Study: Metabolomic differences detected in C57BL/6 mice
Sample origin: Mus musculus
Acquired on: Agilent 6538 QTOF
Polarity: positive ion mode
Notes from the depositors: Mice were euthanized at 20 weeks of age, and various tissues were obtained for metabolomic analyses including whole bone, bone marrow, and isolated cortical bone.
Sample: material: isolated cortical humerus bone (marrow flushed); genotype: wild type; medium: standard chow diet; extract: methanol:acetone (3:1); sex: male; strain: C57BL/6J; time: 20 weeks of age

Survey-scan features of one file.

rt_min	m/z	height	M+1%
7.02	312.021	2.3e4	13
7.02	542.311	1.3e4	36
7.04	496.331	3.2e5	27
7.04	518.318	9.2e4	26
7.04	267.642	6.2e4	27
7.04	148.529	1.3e4	-
7.04	580.281	1.0e4	29
7.06	494.319	9.3e3	-
7.11	508.366	1.3e4	27
7.13	626.342	1.4e4	70
7.18	482.353	3.5e4	17
7.18	260.650	1.3e4	-
7.18	114.955	9.0e3	-
7.34	648.352	1.0e4	70
7.38	114.914	1.0e4	-
7.50	188.914	2.6e4	-
7.52	214.915	2.0e4	-
7.54	230.884	1.3e4	-
7.65	101.948	8.1e4	-
7.90	110.067	1.1e4	-
8.11	122.961	8.4e4	-
8.18	109.940	9.2e4	-
8.24	113.961	1.3e4	-
8.45	527.951	9.2e3	66
8.61	542.627	8.9e3	83
8.63	112.954	1.0e4	-
8.68	124.086	2.9e5	-
8.99	124.082	2.9e5	-
9.24	104.104	1.1e4	-
11.01	138.101	1.4e4	-
11.20	156.887	8.9e3	-
11.33	138.097	1.6e4	-
12.40	138.101	1.0e4	-
12.56	124.086	1.3e5	-
12.67	138.097	9.8e3	-
13.17	124.086	1.2e5	-
13.31	138.097	1.0e4	-
13.90	124.086	1.0e5	-
14.24	124.082	1.0e5	-
14.67	124.082	8.8e4	-
14.76	124.086	8.4e4	-
15.21	124.086	7.8e4	-
17.46	194.932	1.1e4	-
17.53	113.006	1.1e4	-
17.62	124.082	3.5e4	-
17.73	106.001	6.9e4	-
18.57	124.086	2.2e4	-
18.64	140.956	9.3e3	-
18.73	113.961	1.4e4	-
18.78	131.999	2.1e4	-
18.85	104.005	3.1e4	-
18.96	112.954	1.4e4	-
18.98	122.961	9.7e4	-
19.01	109.940	1.1e5	-
19.12	141.953	1.0e4	-
19.23	115.956	9.0e3	-
19.28	100.928	9.4e3	-
20.07	124.082	2.0e4	-
21.05	124.086	1.7e4	-
22.12	107.965	4.8e4	-
22.18	124.082	1.7e6	8
22.18	139.104	2.1e4	-
22.21	138.097	2.0e5	-
22.21	147.087	1.2e4	-
22.23	166.128	2.0e4	-
22.23	118.120	9.3e3	11
22.25	152.115	2.8e4	12
22.27	184.883	8.8e3	-
22.30	437.183	1.1e4	-
22.32	437.190	9.8e3	-
22.41	243.936	1.5e4	-
22.46	217.097	1.0e4	-
22.48	217.103	1.0e4	-
22.57	284.326	1.4e4	25
22.71	200.945	1.3e4	-
22.73	216.918	2.3e4	-
22.73	200.950	1.2e4	-
22.75	137.106	1.6e4	-
22.80	217.097	9.1e3	-
23.41	608.866	1.0e4	-
23.46	362.924	1.9e4	-
23.73	362.917	1.7e4	-
24.32	138.097	2.3e4	-
24.77	138.101	2.1e4	-
